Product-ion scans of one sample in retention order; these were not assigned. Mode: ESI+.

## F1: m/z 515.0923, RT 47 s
* '170.996','0.267'
* '190.986','0.280'
* '201.007','0.314'
* '208.997','0.217'
* '219.018','0.385'
* '232.997','0.795'
* '243.017','0.295'
* '261.028','1.000'
* '279.038','0.230'
* '321.049','0.345'
* '335.028','0.240'
* '353.038','0.245'
* '381.071','0.233'
* '515.091','0.646'

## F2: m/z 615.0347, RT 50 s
* '84.960','0.212'
* '98.976','0.237'
* '124.991','0.396'
* '143.002','0.854'
* '161.012','0.585'
* '186.991','0.545'
* '205.002','1.000'
* '223.012','0.426'
* '248.992','0.872'
* '267.002','0.416'
* '317.018','0.290'
* '361.007','0.173'
* '404.998','0.974'
* '423.008','0.905'

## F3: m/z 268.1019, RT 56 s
* '117.055','0.029'
* '136.062','0.921'
* '152.057','1.000'
* '153.040','0.022'
* '236.092','0.063'

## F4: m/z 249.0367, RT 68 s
* '84.960','0.074'
* '88.998','0.032'
* '115.013','0.039'
* '133.102','0.026'
* '143.009','0.064'
* '160.982','0.060'
* '161.012','0.041'
* '168.988','0.056'
* '186.998','0.150'
* '192.910','0.054'
* '217.047','0.038'
* '225.916','0.076'
* '231.138','0.029'
* '249.037','1.000'

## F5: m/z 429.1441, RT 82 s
* '91.950','0.050'
* '132.987','0.146'
* '147.039','0.076'
* '161.018','0.467'
* '175.034','0.111'
* '191.029','0.105'
* '203.053','0.032'
* '217.047','0.193'
* '222.079','0.057'
* '229.102','0.064'
* '236.999','0.256'
* '237.034','1.000'
* '249.073','0.080'
* '267.084','0.111'

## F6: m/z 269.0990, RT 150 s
* '135.046','0.029'
* '149.079','0.036'
* '203.180','0.030'
* '219.085','0.034'
* '237.095','0.202'
* '251.088','0.036'
* '269.099','1.000'

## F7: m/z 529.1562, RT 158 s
* '85.029','0.031'
* '146.060','0.065'
* '174.055','1.000'
* '216.065','0.048'
* '220.105','0.029'
* '226.050','0.057'
* '245.117','0.071'
* '254.044','0.193'
* '272.055','0.068'
* '290.065','0.053'
* '331.100','0.098'
* '336.108','0.093'
* '383.095','0.048'
* '529.151','0.395'

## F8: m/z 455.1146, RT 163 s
* '75.940','0.029'
* '85.029','0.044'
* '129.055','0.040'
* '147.044','0.210'
* '148.193','0.037'
* '155.032','0.043'
* '191.032','0.153'
* '208.096','0.044'
* '228.148','0.035'
* '234.802','0.037'
* '239.165','0.042'
* '261.902','0.043'
* '287.074','1.000'
* '391.186','0.045'

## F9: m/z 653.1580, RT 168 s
* '158.996','0.411'
* '219.017','0.751'
* '261.028','0.956'
* '265.039','0.299'
* '279.038','1.000'
* '307.049','0.336'
* '321.049','0.827'
* '363.059','0.274'
* '385.082','0.280'
* '445.102','0.402'
* '469.102','0.589'
* '487.114','0.311'
* '511.114','0.260'
* '607.155','0.925'

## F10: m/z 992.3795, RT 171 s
* '149.060','0.054'
* '177.054','0.189'
* '191.070','0.154'
* '195.065','0.106'
* '209.081','1.000'
* '227.091','0.033'

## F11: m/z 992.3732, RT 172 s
* '85.029','0.032'
* '91.947','0.022'
* '149.061','0.041'
* '177.054','0.186'
* '191.070','0.116'
* '195.065','0.092'
* '209.081','1.000'
* '210.085','0.021'
* '227.092','0.031'

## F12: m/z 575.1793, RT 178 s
* '172.050','0.009'
* '173.057','0.027'
* '217.047','0.147'
* '251.089','0.034'
* '259.058','0.021'
* '289.068','0.026'
* '345.094','0.011'
* '349.110','0.009'
* '361.089','0.152'
* '369.151','0.009'
* '413.141','0.396'
* '485.139','0.014'
* '531.203','0.009'
* '575.175','1.000'

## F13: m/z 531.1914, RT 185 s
* '170.109','0.025'
* '185.132','0.063'
* '187.111','0.035'
* '198.103','0.028'
* '201.127','0.206'
* '213.127','0.853'
* '214.132','0.041'
* '231.138','1.000'
* '232.145','0.963'
* '273.028','0.028'
* '335.093','0.048'

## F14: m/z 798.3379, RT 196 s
* '105.070','0.066'
* '125.060','0.048'
* '133.065','0.033'
* '151.075','0.025'
* '165.091','0.225'
* '179.070','0.023'
* '193.086','0.146'
* '197.081','0.032'
* '211.096','1.000'
* '229.107','0.100'

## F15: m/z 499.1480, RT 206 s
* '213.127','0.109'
* '214.131','0.074'
* '215.132','0.046'
* '217.047','0.051'
* '231.138','0.074'
* '232.141','0.051'
* '233.148','0.044'
* '249.148','0.037'
* '251.089','0.182'
* '251.155','0.032'
* '411.162','0.045'
* '413.142','0.096'
* '455.152','0.631'
* '499.146','1.000'

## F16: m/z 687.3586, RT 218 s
* '117.056','0.023'
* '195.065','0.045'
* '203.054','0.043'
* '385.166','0.034'
* '386.175','0.041'
* '435.112','0.020'
* '439.226','0.021'
* '449.123','0.055'
* '450.135','0.438'
* '451.145','0.028'
* '481.153','0.029'
* '507.292','0.324'
* '509.309','0.044'
* '687.355','1.000'

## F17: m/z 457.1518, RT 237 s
* '149.060','0.040'
* '177.054','0.101'
* '187.148','0.032'
* '191.070','0.055'
* '199.036','0.280'
* '203.067','0.041'
* '213.052','0.060'
* '231.063','1.000'
* '233.042','0.039'
* '248.066','0.062'
* '251.052','0.057'
* '407.110','0.050'
* '411.105','0.033'
* '457.148','0.099'

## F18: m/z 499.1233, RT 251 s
* '231.026','0.053'
* '231.062','0.094'
* '243.027','0.055'
* '244.034','0.080'
* '257.041','0.095'
* '261.037','0.163'
* '261.074','0.158'
* '275.052','0.145'
* '423.104','0.116'
* '455.131','0.350'
* '467.095','0.217'
* '481.071','0.062'
* '481.113','0.054'
* '499.121','1.000'

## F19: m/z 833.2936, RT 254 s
* '172.895','0.054'
* '175.037','0.748'
* '205.047','0.938'
* '206.050','0.137'
* '207.067','0.060'
* '218.055','0.088'
* '374.237','0.053'
* '409.124','0.064'
* '415.135','0.134'
* '429.152','0.201'
* '439.133','0.064'
* '453.151','0.086'
* '710.242','0.064'
* '833.294','1.000'

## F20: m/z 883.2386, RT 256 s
* '197.021','0.100'
* '198.028','0.157'
* '199.037','0.119'
* '229.047','0.809'
* '230.052','0.102'
* '231.063','0.177'
* '373.067','0.148'
* '377.099','0.099'
* '405.094','0.400'
* '409.126','0.323'
* '423.103','0.091'
* '437.120','1.000'
* '451.100','0.365'
* '455.131','0.809'

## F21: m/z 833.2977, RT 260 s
* '172.971','0.020'
* '175.037','1.000'
* '176.041','0.039'
* '194.005','0.023'
* '204.040','0.031'
* '205.048','0.033'
* '439.138','0.064'
* '440.144','0.066'
* '441.150','0.044'
* '453.151','0.147'
* '637.226','0.042'
* '800.264','0.026'
* '833.295','0.804'

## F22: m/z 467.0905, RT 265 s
* '187.148','0.027'
* '201.164','0.027'
* '228.039','0.032'
* '229.047','0.075'
* '231.026','1.000'
* '231.063','0.053'
* '243.064','0.030'
* '259.057','0.196'
* '261.073','0.532'
* '421.312','0.026'
* '423.142','0.250'
* '435.108','0.189'
* '449.303','0.031'
* '467.087','0.480'

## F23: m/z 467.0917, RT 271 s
* '197.021','0.183'
* '198.029','0.651'
* '201.052','0.066'
* '202.060','0.084'
* '228.039','0.054'
* '229.047','1.000'
* '230.055','0.090'
* '261.073','0.398'
* '359.089','0.139'
* '391.115','0.158'
* '407.111','0.111'
* '435.106','0.302'
* '439.138','0.129'
* '467.087','0.567'

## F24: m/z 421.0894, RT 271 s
* '176.042','0.101'
* '184.074','0.168'
* '191.070','0.081'
* '197.081','0.128'
* '207.066','0.209'
* '208.069','0.250'
* '294.084','0.125'
* '297.131','0.094'
* '308.100','0.146'
* '326.113','0.072'
* '354.104','0.243'
* '386.130','0.114'
* '389.062','0.092'
* '421.089','1.000'

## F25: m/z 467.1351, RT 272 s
* '187.148','0.082'
* '198.029','1.000'
* '201.052','0.079'
* '202.060','0.122'
* '229.047','0.242'
* '230.055','0.132'
* '260.065','0.066'
* '261.073','0.093'
* '391.115','0.071'
* '403.078','0.078'
* '407.110','0.191'
* '435.105','0.388'
* '439.137','0.204'
* '467.134','0.129'

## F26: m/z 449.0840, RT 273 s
* '175.039','0.040'
* '176.042','0.032'
* '193.049','0.046'
* '194.053','0.030'
* '207.065','0.124'
* '208.068','0.122'
* '229.047','0.055'
* '243.026','1.000'
* '405.094','0.429'
* '449.084','0.283'

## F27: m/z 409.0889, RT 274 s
* '233.059','0.338'
* '261.055','0.442'
* '289.049','0.537'
* '293.080','0.094'
* '307.061','0.101'
* '317.044','0.681'
* '321.075','0.237'
* '333.076','0.094'
* '335.054','0.154'
* '345.039','0.428'
* '349.070','0.478'
* '377.065','1.000'
* '395.076','0.134'
* '409.083','0.360'

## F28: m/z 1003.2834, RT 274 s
* '229.047','0.088'
* '231.062','0.053'
* '244.034','0.127'
* '260.066','0.077'
* '261.073','0.258'
* '275.053','0.081'
* '276.060','0.180'
* '437.120','0.073'
* '449.084','0.147'
* '451.134','0.033'
* '469.147','0.065'
* '481.110','0.389'
* '495.126','0.030'
* '513.136','1.000'

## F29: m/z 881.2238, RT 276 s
* '202.060','0.386'
* '203.066','0.046'
* '215.031','0.059'
* '246.049','0.176'
* '247.056','0.065'
* '377.099','0.165'
* '407.110','0.121'
* '408.114','0.041'
* '409.125','0.537'
* '419.073','0.053'
* '421.089','0.112'
* '451.099','0.388'
* '452.102','0.098'
* '453.115','1.000'

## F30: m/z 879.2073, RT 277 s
* '202.060','0.443'
* '207.065','0.285'
* '208.068','0.051'
* '214.024','0.086'
* '229.047','0.087'
* '245.042','0.048'
* '246.050','0.314'
* '247.057','0.067'
* '375.082','0.049'
* '407.111','0.388'
* '409.125','0.136'
* '419.073','0.095'
* '451.099','1.000'
* '453.114','0.247'

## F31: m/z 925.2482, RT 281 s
* '229.047','0.420'
* '231.028','0.021'
* '231.063','0.044'
* '244.034','0.039'
* '257.041','0.051'
* '261.074','0.117'
* '272.065','0.029'
* '275.052','0.210'
* '391.114','0.110'
* '437.124','0.021'
* '481.111','0.075'
* '495.126','0.058'
* '513.137','1.000'

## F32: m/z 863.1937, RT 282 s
* '175.038','0.032'
* '177.054','0.024'
* '193.050','0.021'
* '207.065','0.063'
* '208.069','0.022'
* '229.047','0.344'
* '245.021','1.000'
* '267.053','0.031'
* '391.114','0.080'
* '407.089','0.187'
* '451.082','0.184'
* '545.132','0.047'
* '563.145','0.051'
* '587.141','0.070'

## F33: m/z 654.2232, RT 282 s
* '147.044','0.083'
* '149.060','0.066'
* '175.039','0.235'
* '177.055','0.078'
* '191.070','0.098'
* '193.050','0.269'
* '207.065','1.000'
* '303.065','0.101'
* '331.059','0.085'
* '335.092','0.146'
* '363.085','0.177'
* '365.104','0.058'
* '395.113','0.077'
* '569.142','0.056'

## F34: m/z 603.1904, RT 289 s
* '159.044','0.197'
* '175.039','0.130'
* '177.055','0.065'
* '189.054','0.166'
* '191.070','1.000'
* '193.050','0.098'
* '205.050','0.102'
* '207.065','0.229'
* '277.086','0.078'
* '305.079','0.084'
* '319.096','0.070'
* '337.109','0.082'
* '365.101','0.230'
* '603.185','0.168'

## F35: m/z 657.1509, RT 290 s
* '191.070','0.066'
* '207.065','0.129'
* '208.069','0.084'
* '227.032','0.087'
* '229.046','0.071'
* '245.043','0.114'
* '375.085','0.062'
* '406.102','0.103'
* '419.074','0.148'
* '420.083','0.055'
* '451.100','1.000'
* '569.181','0.076'
* '613.206','0.388'
* '657.156','0.168'

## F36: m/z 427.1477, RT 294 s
* '161.023','0.150'
* '175.039','0.232'
* '189.018','0.148'
* '190.062','1.000'
* '193.050','0.211'
* '203.070','0.628'
* '205.049','0.218'
* '207.065','0.156'
* '221.044','0.420'
* '303.065','0.226'
* '335.091','0.244'
* '363.086','0.299'
* '377.102','0.240'
* '395.114','0.421'

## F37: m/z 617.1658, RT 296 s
* '191.071','0.279'
* '205.049','0.621'
* '206.057','0.278'
* '207.065','0.450'
* '231.062','0.293'
* '333.075','0.327'
* '335.093','0.326'
* '361.069','0.326'
* '379.078','0.292'
* '435.122','0.339'
* '463.117','0.266'
* '495.143','1.000'
* '539.132','0.545'
* '573.211','0.393'

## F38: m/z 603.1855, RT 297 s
* '159.044','0.268'
* '175.039','0.068'
* '189.054','0.184'
* '191.070','1.000'
* '193.050','0.081'
* '205.049','0.039'
* '207.065','0.141'
* '303.064','0.060'
* '331.060','0.035'
* '333.076','0.036'
* '347.093','0.036'
* '365.102','0.074'
* '397.131','0.040'
* '603.186','0.299'

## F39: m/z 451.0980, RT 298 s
* '135.044','0.008'
* '147.044','0.013'
* '148.048','0.008'
* '175.039','0.041'
* '176.042','0.024'
* '193.049','0.034'
* '194.053','0.026'
* '202.060','0.009'
* '207.065','0.141'
* '208.068','0.143'
* '231.026','0.067'
* '382.134','0.018'
* '410.128','0.042'
* '451.099','1.000'

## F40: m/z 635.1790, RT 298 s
* '147.044','0.149'
* '175.038','0.402'
* '191.071','0.179'
* '193.049','0.306'
* '205.049','0.758'
* '206.053','0.224'
* '207.065','1.000'
* '208.069','0.432'
* '217.049','0.156'
* '273.040','0.190'
* '335.091','0.200'
* '336.095','0.171'
* '379.081','0.208'
* '380.085','0.143'

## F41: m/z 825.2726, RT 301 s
* '189.054','0.040'
* '191.070','0.069'
* '202.060','0.295'
* '205.050','0.040'
* '207.064','0.064'
* '309.882','0.042'
* '335.126','0.089'
* '347.089','0.045'
* '367.152','0.300'
* '379.115','0.250'
* '409.126','0.150'
* '411.141','1.000'
* '439.136','0.683'
* '461.825','0.038'

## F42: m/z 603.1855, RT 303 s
* '159.044','0.264'
* '175.038','0.118'
* '189.054','0.084'
* '191.070','1.000'
* '193.049','0.112'
* '207.065','0.200'
* '277.086','0.063'
* '305.080','0.112'
* '333.075','0.071'
* '337.107','0.080'
* '347.091','0.092'
* '365.102','0.231'
* '397.127','0.060'
* '603.187','0.136'

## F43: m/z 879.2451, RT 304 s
* '207.066','0.043'
* '217.084','0.061'
* '228.040','0.150'
* '229.047','0.857'
* '229.069','0.053'
* '230.054','0.110'
* '231.063','0.071'
* '260.065','0.157'
* '261.073','0.197'
* '405.097','0.040'
* '423.140','0.077'
* '435.105','0.608'
* '465.110','0.051'
* '467.131','1.000'

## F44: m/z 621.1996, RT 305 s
* '93.070','0.041'
* '121.065','0.040'
* '149.060','0.429'
* '159.044','0.053'
* '175.039','0.035'
* '177.054','1.000'
* '191.070','0.440'
* '193.049','0.040'
* '207.065','0.092'
* '209.081','0.270'
* '365.102','0.049'
* '366.106','0.027'
* '383.112','0.039'
* '384.115','0.049'

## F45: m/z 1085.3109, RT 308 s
* '207.065','0.128'
* '227.032','0.101'
* '228.039','0.247'
* '229.047','0.509'
* '231.063','0.192'
* '390.107','0.522'
* '391.116','0.083'
* '435.105','0.674'
* '467.132','0.357'
* '553.184','0.077'
* '565.150','0.071'
* '597.172','1.000'
* '609.136','0.066'
* '641.165','0.207'

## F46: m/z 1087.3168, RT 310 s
* '199.037','0.172'
* '229.047','0.251'
* '231.063','0.570'
* '390.107','0.126'
* '391.115','0.123'
* '423.141','0.092'
* '435.103','0.390'
* '436.109','0.243'
* '437.120','0.413'
* '467.130','1.000'
* '567.163','0.082'
* '599.190','0.134'
* '643.174','0.264'
* '995.834','0.076'

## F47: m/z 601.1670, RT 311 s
* '159.044','0.114'
* '189.055','0.101'
* '190.062','0.312'
* '191.070','1.000'
* '205.049','0.116'
* '275.070','0.074'
* '303.065','0.093'
* '331.060','0.126'
* '335.090','0.175'
* '337.107','0.068'
* '363.084','0.164'
* '364.094','0.217'
* '395.113','0.111'
* '396.119','0.169'

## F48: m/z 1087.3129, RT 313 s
* '199.036','0.096'
* '229.047','0.172'
* '231.063','0.314'
* '379.153','0.064'
* '391.113','0.114'
* '423.142','0.131'
* '435.105','0.381'
* '436.111','0.080'
* '437.120','0.283'
* '467.131','1.000'
* '597.168','0.114'
* '598.177','0.084'
* '599.182','0.072'
* '643.175','0.145'

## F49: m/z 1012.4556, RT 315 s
* '146.890','0.020'
* '149.021','0.033'
* '167.031','0.025'
* '185.042','0.478'
* '264.998','0.023'
* '305.083','0.116'
* '329.086','0.022'
* '347.095','0.237'
* '365.105','0.687'
* '427.051','0.249'
* '590.377','0.080'
* '608.392','1.000'
* '993.622','0.023'
* '996.507','0.021'

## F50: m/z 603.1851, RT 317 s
* '147.044','0.122'
* '159.044','0.176'
* '175.039','0.264'
* '179.070','0.213'
* '191.070','1.000'
* '193.050','0.194'
* '207.065','0.526'
* '277.085','0.205'
* '289.086','0.442'
* '305.081','0.327'
* '333.075','0.302'
* '337.106','0.335'
* '347.090','0.157'
* '365.102','0.905'

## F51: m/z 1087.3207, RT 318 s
* '199.036','0.195'
* '203.067','0.088'
* '229.047','0.308'
* '231.063','1.000'
* '231.085','0.067'
* '232.069','0.068'
* '261.073','0.038'
* '373.028','0.039'
* '379.152','0.050'
* '423.142','0.091'
* '435.107','0.067'
* '437.121','0.322'
* '467.131','0.544'
* '787.916','0.039'

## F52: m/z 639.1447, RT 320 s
* '149.059','0.035'
* '177.054','0.100'
* '178.058','0.034'
* '191.070','0.091'
* '192.074','0.046'
* '207.065','0.089'
* '208.069','0.048'
* '209.082','0.040'
* '227.031','0.609'
* '228.039','0.706'
* '229.047','1.000'
* '365.101','0.044'
* '366.105','0.062'
* '433.089','0.148'

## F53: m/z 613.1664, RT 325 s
* '200.044','0.309'
* '201.052','0.473'
* '202.060','0.586'
* '203.068','0.229'
* '228.040','0.081'
* '229.047','0.079'
* '379.117','0.130'
* '407.109','1.000'
* '408.119','0.360'
* '537.149','0.083'
* '569.177','0.239'
* '581.136','0.083'
* '585.171','0.184'
* '613.166','0.441'

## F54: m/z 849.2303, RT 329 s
* '199.037','0.056'
* '229.047','0.626'
* '229.069','0.036'
* '230.055','0.440'
* '231.063','0.182'
* '389.099','0.029'
* '391.115','0.100'
* '393.130','0.034'
* '403.078','0.042'
* '435.105','1.000'
* '436.111','0.161'
* '437.120','0.399'
* '437.191','0.091'
* '641.162','0.539'

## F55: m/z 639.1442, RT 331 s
* '177.055','0.150'
* '178.058','0.054'
* '191.070','0.108'
* '192.073','0.051'
* '207.065','0.054'
* '227.031','0.565'
* '228.039','0.883'
* '229.047','1.000'
* '365.102','0.054'
* '366.105','0.091'
* '375.084','0.212'
* '433.089','0.485'
* '434.097','0.543'
* '435.107','0.067'

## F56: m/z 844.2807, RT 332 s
* '149.060','0.252'
* '175.039','0.189'
* '177.054','1.000'
* '191.070','0.940'
* '193.049','0.188'
* '207.065','0.728'
* '209.081','0.554'
* '277.087','0.071'
* '337.108','0.085'
* '363.086','0.120'
* '365.102','0.275'
* '381.097','0.085'
* '395.111','0.099'
* '397.126','0.074'

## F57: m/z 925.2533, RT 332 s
* '164.792','0.047'
* '228.039','0.053'
* '229.047','0.518'
* '245.043','0.163'
* '260.065','1.000'
* '278.076','0.064'
* '320.710','0.052'
* '423.100','0.067'
* '433.091','0.056'
* '435.108','0.078'
* '452.107','0.103'
* '609.274','0.050'
* '854.283','0.053'
* '870.699','0.049'

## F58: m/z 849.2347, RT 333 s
* '199.037','0.063'
* '228.040','0.057'
* '229.024','0.049'
* '229.047','1.000'
* '230.055','0.553'
* '231.062','0.207'
* '247.058','0.035'
* '248.066','0.043'
* '391.115','0.068'
* '403.079','0.035'
* '435.104','0.897'
* '436.112','0.076'
* '437.121','0.370'
* '641.162','0.381'

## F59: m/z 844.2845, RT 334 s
* '147.045','0.071'
* '149.060','0.104'
* '159.044','0.059'
* '175.039','0.190'
* '177.055','0.280'
* '191.070','0.685'
* '193.049','0.183'
* '207.065','1.000'
* '209.080','0.126'
* '303.066','0.048'
* '337.107','0.044'
* '363.086','0.191'
* '365.102','0.121'
* '381.097','0.053'

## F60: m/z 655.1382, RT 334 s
* '85.982','0.032'
* '132.038','0.034'
* '191.071','0.044'
* '208.065','0.038'
* '229.011','0.071'
* '231.026','1.000'
* '231.048','0.068'
* '244.071','0.157'
* '245.042','0.054'
* '245.079','0.052'
* '301.891','0.037'
* '405.095','0.103'
* '453.720','0.037'
* '655.142','0.076'

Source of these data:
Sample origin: Stachytarpheta cayennensis
MS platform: Q Exactive
Preparation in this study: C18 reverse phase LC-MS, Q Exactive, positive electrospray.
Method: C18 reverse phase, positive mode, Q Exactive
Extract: methanol-water (4:1)
Material: plant
Latitude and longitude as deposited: 21.64 N, 158.06 W
Study: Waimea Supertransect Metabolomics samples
